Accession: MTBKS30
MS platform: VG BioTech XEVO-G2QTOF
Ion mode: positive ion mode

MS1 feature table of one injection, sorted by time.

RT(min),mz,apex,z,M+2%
8.44,190.959,1.8e2,-,-
8.44,195.175,1.5e2,-,-
8.44,295.226,1.1e2,-,-
8.45,156.990,2.4e2,-,-
8.45,342.300,1.4e2,-,-
8.45,213.183,1.3e2,-,-
8.45,176.092,1.3e2,-,-
8.46,281.246,2.5e2,-,-
8.46,195.994,1.6e2,-,-
8.46,112.518,1.5e2,-,-
8.47,224.161,2.7e2,-,-
8.47,142.123,1.6e2,-,-
8.47,476.274,1.4e2,-,-
8.49,186.986,2.3e2,-,-
8.49,102.034,1.9e2,-,-
8.49,335.198,1.9e2,-,-
8.49,140.992,1.3e2,-,-
8.49,186.953,1.3e2,-,-
8.49,113.102,1.3e2,-,-
8.49,182.964,1.1e2,-,-
8.50,297.240,2.1e2,1,-
8.50,111.521,3.4e2,-,-
8.50,181.123,2.3e2,-,-
8.50,190.955,1.9e2,-,-
8.51,518.313,2.1e2,-,-
8.51,149.933,1.2e2,-,-
8.51,281.250,2.0e2,-,-
8.51,147.930,1.3e2,-,-
8.51,142.991,1.3e2,-,-
8.52,158.961,3.0e2,-,-
8.52,518.337,2.4e2,-,-
8.52,163.039,1.3e2,-,-
8.52,132.529,1.2e2,-,-
8.52,279.234,3.3e2,-,-
8.52,213.149,2.8e2,-,-
8.52,148.066,1.2e2,-,-
8.53,148.061,1.6e2,-,-
8.53,213.187,1.5e2,-,-
8.53,297.245,2.3e2,-,-
8.54,223.987,1.6e2,-,-
8.54,564.403,1.6e2,-,-
8.54,239.205,1.2e2,-,-
8.54,167.999,1.2e2,-,-
8.55,149.929,1.5e2,-,-
8.55,182.963,1.2e2,-,-
8.55,154.990,1.4e2,-,-
8.56,131.532,1.4e2,-,-
8.56,251.140,1.1e2,-,-
8.56,295.231,2.0e2,-,-
8.57,335.194,1.6e2,-,-
8.57,153.128,1.7e2,-,-
8.58,227.202,2.0e2,-,-
8.59,169.976,1.9e2,-,-
8.59,132.530,1.2e2,-,-
8.59,147.932,1.5e2,-,-
8.60,91.503,2.2e2,-,-
8.60,112.517,2.0e2,-,-
8.60,186.975,1.4e2,-,-
8.60,158.960,3.3e2,-,-
8.60,293.208,1.8e2,-,-
8.61,297.250,1.4e2,-,-
8.61,130.053,1.3e2,-,-
8.62,279.228,2.0e2,-,-
8.62,158.985,1.1e2,-,-
8.62,335.196,1.8e2,-,-
8.62,142.122,1.5e2,-,-
8.62,225.187,1.2e2,-,-
8.63,156.990,1.6e2,-,-
8.63,131.532,1.9e2,-,-
8.63,281.249,1.4e2,-,-
8.64,141.982,1.5e2,-,-
8.64,342.297,1.1e2,-,-
8.67,147.929,1.1e2,-,-
8.68,251.196,1.9e2,-,-
8.68,140.993,1.8e2,-,-
8.68,165.982,1.4e2,-,-
8.68,91.501,1.3e2,-,-
8.68,141.985,1.2e2,-,-
8.69,171.145,1.6e2,-,-
8.69,140.996,1.2e2,-,-
8.69,224.166,3.7e2,-,-
8.69,518.330,2.1e2,-,-
8.69,335.202,1.2e2,-,-
8.70,279.232,2.7e2,-,-
8.70,518.321,2.3e2,-,-
8.70,142.122,1.6e2,-,-
8.70,213.185,1.6e2,-,-
8.71,186.980,2.2e2,-,-
8.71,160.096,1.2e2,-,-
8.72,156.993,1.8e2,-,-
8.72,91.503,1.3e2,-,-
8.73,156.989,2.0e2,-,-
8.73,223.992,2.0e2,-,-
8.73,182.963,2.1e2,-,-
8.73,227.200,1.8e2,-,-
8.74,281.246,2.6e2,-,-
8.74,195.994,1.5e2,-,-
8.74,176.091,1.2e2,-,-
8.74,297.244,2.4e2,-,-
8.74,147.929,1.3e2,-,-
8.75,163.039,1.4e2,-,-
8.75,165.980,1.6e2,-,-
8.75,130.048,1.6e2,-,-
8.75,186.975,1.3e2,-,-
8.76,415.268,2.4e2,-,-
8.76,113.016,2.6e2,-,-
8.77,169.976,1.3e2,-,-
8.77,353.206,1.1e2,-,-
8.78,171.147,1.1e2,-,-
8.78,437.272,1.8e2,-,-
8.78,329.250,1.3e2,-,-
8.79,297.236,1.3e2,-,-
8.79,131.534,2.6e2,-,-
8.79,223.990,1.9e2,-,-
8.80,190.957,1.3e2,-,-
8.80,143.960,1.3e2,-,-
8.84,110.020,2.9e2,-,-
8.84,223.986,2.3e2,-,-
8.84,91.504,2.2e2,-,-
8.84,147.930,1.4e2,-,-
8.84,188.956,1.6e2,-,-
8.84,149.928,1.5e2,-,-
8.84,89.506,1.2e2,-,-
8.84,148.060,1.1e2,-,-
8.85,140.996,1.6e2,-,-
8.85,141.984,1.7e2,-,-
8.85,156.991,2.4e2,-,-
8.85,297.242,1.9e2,1,-
8.86,186.978,2.4e2,-,-
8.86,199.167,1.4e2,-,-
8.87,112.518,2.2e2,-,-
8.87,279.229,2.2e2,-,-
8.87,141.980,1.4e2,-,-
8.87,158.984,1.3e2,-,-
8.88,224.167,2.7e2,-,-
8.89,281.250,1.6e2,-,-
8.89,195.993,1.4e2,-,-
8.89,279.237,1.9e2,-,-
8.90,163.040,1.7e2,-,-
8.90,141.982,1.6e2,-,-
8.90,295.229,1.5e2,-,-
8.90,153.129,1.1e2,-,-
8.90,147.931,1.6e2,-,-
8.90,297.237,1.4e2,-,-
8.90,182.960,1.3e2,-,-
8.90,156.988,1.2e2,-,-
8.91,158.960,2.5e2,-,-
8.91,148.059,1.9e2,-,-
8.91,90.500,1.6e2,-,-
8.91,169.975,1.1e2,-,-
8.91,143.956,1.2e2,-,-
8.92,277.212,1.8e2,-,-
8.92,113.102,1.4e2,-,-
8.92,190.958,1.4e2,-,-
8.92,227.198,1.1e2,-,-
8.92,100.511,1.1e2,-,-
8.93,156.995,1.2e2,-,-
8.93,182.956,1.1e2,-,-
8.93,281.249,1.7e2,-,-
8.93,195.990,1.4e2,-,-
8.93,131.533,1.8e2,-,-
8.94,165.984,1.2e2,-,-
8.94,113.016,2.3e2,-,-
8.96,140.998,1.5e2,-,-
8.96,279.237,2.5e2,-,-
8.96,91.504,2.3e2,-,-
8.96,171.147,1.3e2,-,-
8.97,99.512,1.2e2,-,-
8.98,90.508,2.7e2,-,-
8.98,156.990,1.6e2,-,-
8.98,169.973,1.3e2,-,-
8.98,297.241,2.4e2,-,-
8.98,195.996,1.4e2,-,-
8.98,256.914,1.3e2,-,-
8.99,113.017,2.8e2,-,-
8.99,153.128,2.0e2,-,-
8.99,223.988,1.8e2,-,-
9.01,186.980,2.4e2,-,-
9.01,148.058,1.7e2,-,-
9.01,223.982,1.6e2,-,-
9.01,255.229,1.4e2,-,-
9.02,279.232,2.1e2,-,-
9.02,147.927,1.3e2,-,-
9.03,110.020,2.0e2,-,-
9.03,142.122,1.6e2,-,-
9.03,171.150,1.3e2,-,-
9.04,281.246,1.9e2,-,-
9.04,158.962,1.7e2,-,-
9.04,213.188,1.4e2,-,-
9.04,140.994,1.8e2,-,-
9.05,186.980,2.1e2,-,-
9.05,131.535,2.0e2,-,-
9.05,478.296,3.3e2,-,-
9.05,101.070,1.7e2,-,-
9.05,188.959,1.1e2,-,-
9.06,156.989,2.1e2,-,-
9.06,335.199,2.1e2,-,-
9.06,171.144,1.2e2,-,-
9.06,478.282,2.0e2,-,-
9.06,190.957,1.4e2,-,-
